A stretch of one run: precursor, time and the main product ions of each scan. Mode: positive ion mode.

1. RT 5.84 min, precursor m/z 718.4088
ABUNDANT (above 50% of base peak):
102.0590	115.0900	226.1193
LESS ABUNDANT (10-50%):
198.1279	227.1199	340.2869	368.2780	369.2857	504.3446	534.7672	535.2721	718.4106
LOW ABUNDANCE (below 10%):
116.0955	169.1320	187.1472	208.1186	230.1151	231.1028	239.2364	309.1523	327.1652	328.1693	330.1632	482.3586	505.3510	526.2521	526.7581	535.7814	536.2664	693.9321	701.9124	704.3726	707.9175	708.4287	709.4117	709.8853

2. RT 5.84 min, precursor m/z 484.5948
ABUNDANT (above 50% of base peak):
102.0590	115.0904
LESS ABUNDANT (10-50%):
95.0925	109.1049	136.0784	208.1056	226.1159	239.2371	243.1120	299.1054	340.1430	363.1336	369.2900	413.1687	419.1738	420.1529	421.1447	428.1831	430.1963	441.6812	446.1777	447.1738	455.1837	464.7120	467.2146	472.2092	474.1629	475.7203	476.1666
LOW ABUNDANCE (below 10%):
233.1341	393.1566	418.7010	434.7126	441.1976	464.2085	484.5908

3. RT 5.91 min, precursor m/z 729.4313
ABUNDANT (above 50% of base peak):
226.1183
LESS ABUNDANT (10-50%):
102.0588	115.0896	187.1447	198.1254	227.1231	231.0973	282.2788	327.1647	384.3080	412.3056	413.3065	523.7794	575.3201	729.4337
LOW ABUNDANCE (below 10%):
169.1351	203.1040	212.1029	230.1115	244.1306	265.2502	283.2815	309.1552	310.1376	325.1854	328.1693	330.1683	385.3140	524.2832	526.3884	558.2908	589.2982	607.3077	704.3583	720.4094	720.9261

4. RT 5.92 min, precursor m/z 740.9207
ABUNDANT (above 50% of base peak):
115.0903	226.1172
LESS ABUNDANT (10-50%):
102.0589	116.0950	198.1272	227.1220	265.2514	268.1267	282.2821	283.2847	384.3109	412.3052	526.2571	534.7776	549.3679	740.9155
LOW ABUNDANCE (below 10%):
144.0670	169.1339	187.1499	199.1345	209.0863	212.1028	244.1284	265.2223	266.2580	366.2917	385.3096	394.2979	395.3231	413.3069	462.2325	504.5982	527.3835	548.3620	577.3195	622.0347

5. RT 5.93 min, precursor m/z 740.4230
ABUNDANT (above 50% of base peak):
102.0587	115.0918	226.1179	282.2783	412.3067
LESS ABUNDANT (10-50%):
187.1472	202.1150	266.2536	293.1738	309.1501	327.1680	366.3074	384.3053	413.3089	534.7766	535.2805	548.3701	729.4328	740.4224
LOW ABUNDANCE (below 10%):
153.1089	185.0947	199.1367	208.1084	265.2470	283.2913	300.2883	301.3035	385.3110	423.2445	490.3707	526.2518	575.3143	603.8837	622.0247	690.3887	731.9106

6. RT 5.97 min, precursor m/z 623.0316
ABUNDANT (above 50% of base peak):
540.0055	623.0318
LESS ABUNDANT (10-50%):
331.9535	351.9577	393.9695	413.9745	415.9711	455.9867	475.9943	477.9893	541.0085	558.0155
LOW ABUNDANCE (below 10%):
125.9948	269.9372	287.9470	289.9429	290.9270	291.9369	292.9225	309.9495	311.9445	329.9593	333.9475	349.9636	352.9424	353.9579	371.9680	373.9623	395.9659	457.9811	478.9861	559.0245

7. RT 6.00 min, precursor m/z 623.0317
ABUNDANT (above 50% of base peak):
540.0052	623.0320
LESS ABUNDANT (10-50%):
331.9538	393.9700	413.9745	415.9730	455.9856	475.9915	477.9890	541.0086	558.0173
LOW ABUNDANCE (below 10%):
125.9943	204.9760	245.9373	269.9385	287.9460	289.9433	290.9260	291.9379	309.9515	311.9464	329.9551	333.9474	351.9598	353.9553	373.9646	391.9766	395.9650	416.9590	456.9897	457.9855	478.9934	559.0178

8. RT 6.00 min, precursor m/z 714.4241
ABUNDANT (above 50% of base peak):
226.1179
LESS ABUNDANT (10-50%):
102.0590	115.0898	198.1252	199.1289	203.0978	227.1221	231.0910	327.1761	382.2919
LOW ABUNDANCE (below 10%):
136.0798	169.1364	198.1046	199.1098	201.1214	227.0929	229.1098	244.1246	310.1462	325.1949	330.1328	331.1678	350.2190	354.2968	382.2341	383.3078	409.7527	496.3738	523.2767	558.2879	575.3167	580.3098	607.3008	621.3321	675.5000	706.3931

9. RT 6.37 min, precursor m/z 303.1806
ABUNDANT (above 50% of base peak):
171.0156
LESS ABUNDANT (10-50%):
137.0096	155.0229	157.0043	165.9824	173.0127	221.1019	300.9948
LOW ABUNDANCE (below 10%):
106.0834	134.1003	138.9690	139.0256	154.0032	167.9706	171.1182	178.0373	199.8437	203.0862	212.2378	215.1481	216.0719	237.0915	256.8563	260.1191	269.0155	285.1761

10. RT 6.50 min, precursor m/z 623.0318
ABUNDANT (above 50% of base peak):
540.0061	623.0327
LESS ABUNDANT (10-50%):
331.9537	393.9691	413.9748	415.9714	455.9858	475.9937	477.9893	541.0057	558.0164
LOW ABUNDANCE (below 10%):
125.9948	245.9369	247.9320	269.9370	287.9460	289.9427	290.9283	291.9373	292.9222	311.9459	329.9602	333.9454	349.9638	351.9585	353.9560	373.9623	391.9741	395.9647	457.9847	478.9882	559.0192

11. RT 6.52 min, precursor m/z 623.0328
ABUNDANT (above 50% of base peak):
540.0056	623.0325
LESS ABUNDANT (10-50%):
331.9539	393.9703	413.9765	415.9717	455.9854	475.9937	477.9878	541.0078	558.0151
LOW ABUNDANCE (below 10%):
245.9359	267.9400	269.9378	287.9479	289.9435	290.9255	291.9391	311.9466	329.9570	333.9487	349.9618	351.9578	353.9544	373.9645	395.9635	411.9791	457.9802

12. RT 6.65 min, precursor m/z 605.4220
ABUNDANT (above 50% of base peak):
605.4202
LOW ABUNDANCE (below 10%):
116.0516	177.1254	198.2234	274.8600	277.1809	306.2059	378.9738	405.1981	420.2417	440.9126	506.8793	512.4174	557.3216

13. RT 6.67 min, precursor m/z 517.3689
ABUNDANT (above 50% of base peak):
517.3734
LESS ABUNDANT (10-50%):
199.1844
LOW ABUNDANCE (below 10%):
126.0996	138.0741	196.1816	205.0141	223.1764	224.2011	227.1779	259.1358	297.2823	307.1078	342.3171	349.1914	354.2314	401.1391	442.8006	456.4568

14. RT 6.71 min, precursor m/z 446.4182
ABUNDANT (above 50% of base peak):
384.3826	446.4178
LESS ABUNDANT (10-50%):
132.1031	340.3618	385.3832
LOW ABUNDANCE (below 10%):
97.0881	121.0996	128.0597	134.1044	146.0979	146.1159	147.1222	246.9847	269.1309	297.3266	311.8476	326.2532	386.3783	388.2368

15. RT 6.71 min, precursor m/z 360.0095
ABUNDANT (above 50% of base peak):
120.0685	358.3660
LESS ABUNDANT (10-50%):
102.0590
LOW ABUNDANCE (below 10%):
95.0885	96.0735	96.0918	97.0862	106.0912	109.1014	119.9681	121.0699	135.1192	187.0083	229.0806	232.0842	251.1976	267.2828	294.2789	295.2893	296.3174	317.1313	340.2788	340.3575	341.2857	343.2951	358.2542	358.3118

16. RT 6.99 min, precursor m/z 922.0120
ABUNDANT (above 50% of base peak):
922.0117
LESS ABUNDANT (10-50%):
507.2720
LOW ABUNDANCE (below 10%):
95.0941	165.0868	172.9667	199.1440	211.0975	235.1278	254.1346	256.8149	294.2769	371.9029	439.2542	454.8736	466.9425	481.6965	491.3071	494.0346	508.2614	509.2867	545.1057	677.9609	753.2690

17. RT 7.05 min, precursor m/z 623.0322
ABUNDANT (above 50% of base peak):
540.0052	623.0309
LESS ABUNDANT (10-50%):
331.9528	393.9695	413.9757	415.9729	455.9859	475.9938	477.9873	558.0143
LOW ABUNDANCE (below 10%):
125.9952	247.9317	248.9804	269.9380	287.9477	289.9413	290.9268	291.9401	329.9573	333.9469	349.9650	351.9609	352.9445	353.9554	373.9616	395.9632	416.9610	457.9843	478.9854	541.0071	559.0194

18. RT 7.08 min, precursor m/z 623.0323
ABUNDANT (above 50% of base peak):
540.0054	623.0312
LESS ABUNDANT (10-50%):
331.9524	393.9709	413.9761	415.9705	455.9871	475.9950	477.9888	541.0087	558.0165
LOW ABUNDANCE (below 10%):
125.9943	204.9737	247.9340	269.9351	287.9468	289.9442	290.9266	291.9352	309.9510	311.9439	329.9580	333.9489	351.9605	353.9543	373.9617	395.9661	416.9546	457.9839	478.9868	559.0220

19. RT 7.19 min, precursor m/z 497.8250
ABUNDANT (above 50% of base peak):
199.1818	201.1238	227.1757
LESS ABUNDANT (10-50%):
102.0603	130.0523	132.1048	181.1604	183.1127	185.1680	200.1819	213.1615	215.1009	228.1789	229.1162	245.1883	267.2425	282.2062	296.1953	310.1999	311.2023	328.1898	329.2112	342.2022	360.2128	395.2654	413.2766	423.2795	441.2794	442.2760
LOW ABUNDANCE (below 10%):
182.1607	198.1859	202.1286	285.1412	377.2746	441.2209	455.2889

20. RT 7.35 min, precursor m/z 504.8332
ABUNDANT (above 50% of base peak):
199.1799	201.1241	227.1758
LESS ABUNDANT (10-50%):
102.0605	132.1064	177.1641	183.1133	185.1652	195.1743	202.1263	213.1597	229.1188	243.1326	245.1857	267.2427	296.1965	296.2162	314.2315	324.2144	325.2191	328.1860	329.1906	342.2211	395.2663	437.2986	441.2703	455.3058
LOW ABUNDANCE (below 10%):
154.1608	212.2029	215.1021	283.2025	326.2438	343.2280	360.2090	427.3108	502.3802

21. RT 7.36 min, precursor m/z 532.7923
ABUNDANT (above 50% of base peak):
228.2322
LESS ABUNDANT (10-50%):
132.1043	177.1708	201.1248	229.2354	245.1826	312.1175	372.1653	425.2070	451.2460	465.2269	467.1900	483.2013	497.1970	498.2035	510.2478	511.2170	530.3986	532.7979
LOW ABUNDANCE (below 10%):
135.1211	142.0898	178.1631	195.1739	256.2656	296.2205	324.2136	409.7037	416.1362	418.2045	428.2148	437.2923	469.1871	470.1729	482.2025	484.2178	496.1981

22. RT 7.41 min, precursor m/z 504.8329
ABUNDANT (above 50% of base peak):
195.1740	199.1814	201.1242	227.1758	324.2167	328.1862
LESS ABUNDANT (10-50%):
102.0589	130.0532	132.1049	183.1141	185.1658	200.1849	212.2026	213.1583	215.1003	228.1772	229.1169	245.1865	296.2205	342.2191	343.2059	395.2627	437.2969	441.2715	455.3069
LOW ABUNDANCE (below 10%):
196.1787	202.1282	253.2297	267.2428	314.2314	325.2170	326.2415	329.1923	360.2130	409.3026	427.3117

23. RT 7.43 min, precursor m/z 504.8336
ABUNDANT (above 50% of base peak):
199.1818	201.1252	227.1747
LESS ABUNDANT (10-50%):
102.0581	130.0527	132.1050	183.1130	185.1680	195.1769	196.1806	200.1834	212.2003	213.1617	215.1035	228.1759	229.1194	230.1212	245.1847	296.2181	324.2164	328.1860	342.2224	343.2107	395.2608	437.2962	441.2690	455.3092
LOW ABUNDANCE (below 10%):
154.1573	314.2365	325.2216	329.1841	391.2983	409.3094	423.2600	442.2689	456.3023

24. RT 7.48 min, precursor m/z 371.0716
ABUNDANT (above 50% of base peak):
204.0883
LESS ABUNDANT (10-50%):
128.1460	206.0873
LOW ABUNDANCE (below 10%):
116.0545	118.0712	121.1075	130.0728	148.0092	162.0454	172.1184	205.0912	369.3135

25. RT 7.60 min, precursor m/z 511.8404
ABUNDANT (above 50% of base peak):
199.1815	201.1249	227.1753	328.1852	338.2314
LESS ABUNDANT (10-50%):
102.0592	130.0515	135.1198	183.1141	185.1656	191.1796	200.1815	209.1906	213.1592	215.1023	226.2175	229.1174	245.1846	296.1960	310.2358	326.2428	342.2017	356.2430	395.2636	441.2672	451.3125	469.3243
LOW ABUNDANCE (below 10%):
132.1026	228.1793	243.1347	267.2459	329.1899	339.2361	360.2107	442.2740	455.2818

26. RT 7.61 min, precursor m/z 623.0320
ABUNDANT (above 50% of base peak):
540.0049	623.0313
LESS ABUNDANT (10-50%):
331.9518	393.9703	413.9779	415.9710	455.9887	475.9926	477.9878	541.0081	558.0146
LOW ABUNDANCE (below 10%):
247.9329	287.9470	289.9413	290.9283	291.9344	329.9541	333.9480	351.9605	353.9557	373.9609	395.9645	411.9793	457.9802	478.9868

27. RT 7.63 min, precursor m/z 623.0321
ABUNDANT (above 50% of base peak):
540.0045	623.0314
LESS ABUNDANT (10-50%):
331.9522	393.9681	413.9756	415.9726	455.9855	475.9925	477.9886	541.0071	558.0168
LOW ABUNDANCE (below 10%):
125.9943	245.9374	269.9362	287.9464	289.9434	290.9243	291.9377	329.9597	333.9496	351.9615	353.9543	373.9639	395.9658	411.9834	416.9583	457.9803	478.9896	559.0148

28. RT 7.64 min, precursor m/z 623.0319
ABUNDANT (above 50% of base peak):
540.0047	623.0313
LESS ABUNDANT (10-50%):
331.9525	351.9565	393.9704	413.9739	415.9704	455.9863	475.9947	477.9877	541.0068	558.0167
LOW ABUNDANCE (below 10%):
269.9381	287.9471	289.9421	290.9283	291.9391	311.9466	333.9504	353.9533	371.9666	373.9643	391.9721	395.9654	411.9824	457.9823	478.9886	559.0200

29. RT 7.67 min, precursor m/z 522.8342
ABUNDANT (above 50% of base peak):
133.1036	149.0970
LESS ABUNDANT (10-50%):
99.0878	123.0042	123.0573	129.0980	143.0696	146.0721	149.0594	165.1278	168.0583	179.0369	181.0889	189.0652	190.0712	191.1839	199.1824	207.0757	214.1238	233.0771	237.1082	261.2587	279.1843	295.2662	301.1723	304.2739	319.2003	323.1407	328.0461	333.1664	337.0728	463.2569	489.1974	495.8167	521.3167

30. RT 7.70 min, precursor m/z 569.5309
ABUNDANT (above 50% of base peak):
569.5305
LESS ABUNDANT (10-50%):
117.0739	268.0833	313.3043	317.2483
LOW ABUNDANCE (below 10%):
97.0520	117.0371	118.0434	118.0786	131.0931	135.0824	145.1057	147.0925	153.9702	162.1036	163.1145	176.1537	183.0622	188.0136	197.0811	204.1186	223.1703	227.2580	253.1321	285.1216	295.2734	314.2989	331.3085	335.1034	410.3964	427.9944	436.4088	447.2003	451.4178	477.2174	567.3032

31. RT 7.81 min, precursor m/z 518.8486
ABUNDANT (above 50% of base peak):
199.1808	201.1244	227.1749	328.1877
LESS ABUNDANT (10-50%):
102.0593	130.0535	132.1045	135.1195	185.1645	200.1814	202.1279	205.1934	213.1621	215.1036	223.2075	228.1795	229.1185	240.2304	245.1868	246.1905	296.1960	324.2566	326.2419	342.2017	342.2641	352.2465	360.2142	370.2597	395.2614	441.2730	465.3360	483.3445
LOW ABUNDANCE (below 10%):
283.2037	329.1885	353.2556	442.2717

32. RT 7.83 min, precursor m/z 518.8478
ABUNDANT (above 50% of base peak):
199.1806	201.1246	227.1764	229.1178
LESS ABUNDANT (10-50%):
102.0594	123.1192	130.0521	154.1620	183.1110	185.1649	205.1967	213.1607	215.1049	223.2002	240.2299	245.1830	283.2022	296.1923	324.2525	328.1842	329.1819	342.2001	343.2025	352.2457	353.2505	370.2569	395.2664	441.2711	455.2907	483.3410
LOW ABUNDANCE (below 10%):
200.1798	299.0603	342.2574	413.2710	459.2841	465.3261

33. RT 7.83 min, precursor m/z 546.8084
ABUNDANT (above 50% of base peak):
133.1044	497.1945
LESS ABUNDANT (10-50%):
102.0595	102.1099	109.1085	111.1139	132.1029	134.1042	135.0838	137.1383	139.0763	149.0958	154.0976	163.9632	180.0379	187.1522	203.0359	205.2400	206.2019	213.1457	245.1622	256.0949	273.0867	286.3063	293.1671	296.0587	339.0984	358.1372	384.1870	386.0987	387.0987	388.1028	401.2434	442.1778	467.1793	525.2108

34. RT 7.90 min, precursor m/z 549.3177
ABUNDANT (above 50% of base peak):
549.3196
LOW ABUNDANCE (below 10%):
136.0884	163.0805	163.1059	191.1422	205.0715	213.0227	217.0258	259.1608	261.1147	262.1878	267.1137	316.1635	381.1290	381.2922	401.2253	408.2858	412.0000	437.3440	473.3952	483.2367	494.0122	499.1856	513.2277	526.3108

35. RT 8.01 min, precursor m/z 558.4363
ABUNDANT (above 50% of base peak):
256.2631
LESS ABUNDANT (10-50%):
257.2665	558.4371
LOW ABUNDANCE (below 10%):
102.0956

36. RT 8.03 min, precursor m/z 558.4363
ABUNDANT (above 50% of base peak):
256.2626
LESS ABUNDANT (10-50%):
257.2668	558.4366
LOW ABUNDANCE (below 10%):
102.0967	258.2700

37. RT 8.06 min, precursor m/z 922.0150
ABUNDANT (above 50% of base peak):
922.0117
LESS ABUNDANT (10-50%):
549.3330
LOW ABUNDANCE (below 10%):
184.8947	191.0737	196.0933	215.1256	219.1682	309.1231	321.2313	412.2939	415.1162	415.1861	457.1746	465.2362	476.2304	505.8550	550.3245	673.3566	677.8971	781.9239	789.9822

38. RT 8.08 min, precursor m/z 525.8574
ABUNDANT (above 50% of base peak):
133.1041
LESS ABUNDANT (10-50%):
134.1072	153.0908	201.1239	227.1742
LOW ABUNDANCE (below 10%):
111.0855	117.0924	123.0807	129.0942	135.0823	135.1169	147.0834	149.0983	171.1100	199.1855	213.1584	228.1815	229.1219	231.1557	237.2240	245.1839	281.2184	289.1784	297.1825	311.1945	324.2162	328.1784	342.2021	360.2137	366.2614	441.2739	455.2807	479.3598	497.3703	522.5933	523.5978

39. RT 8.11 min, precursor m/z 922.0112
ABUNDANT (above 50% of base peak):
922.0134
LESS ABUNDANT (10-50%):
418.3570
LOW ABUNDANCE (below 10%):
119.0923	267.1170	284.8115	290.1275	310.1709	322.9994	335.1490	339.2545	549.3383	619.0044	677.9584

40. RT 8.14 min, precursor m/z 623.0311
ABUNDANT (above 50% of base peak):
540.0057	623.0311
LESS ABUNDANT (10-50%):
331.9527	351.9599	393.9703	413.9767	415.9713	455.9870	475.9938	477.9880	541.0075	558.0168
LOW ABUNDANCE (below 10%):
125.9959	247.9322	248.9805	269.9375	287.9447	289.9435	290.9277	291.9349	292.9220	309.9497	311.9493	329.9572	333.9506	349.9612	353.9503	371.9662	373.9619	391.9733	395.9672	411.9789	416.9632	457.9858	478.9838	559.0201

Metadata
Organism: Bacillus subtilis
Acquired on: maXis
Study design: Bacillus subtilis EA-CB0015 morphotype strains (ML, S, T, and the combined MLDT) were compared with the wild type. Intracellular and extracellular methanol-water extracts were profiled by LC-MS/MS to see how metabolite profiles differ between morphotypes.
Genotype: morphotype ML
Strain: EA-CB0015
Title: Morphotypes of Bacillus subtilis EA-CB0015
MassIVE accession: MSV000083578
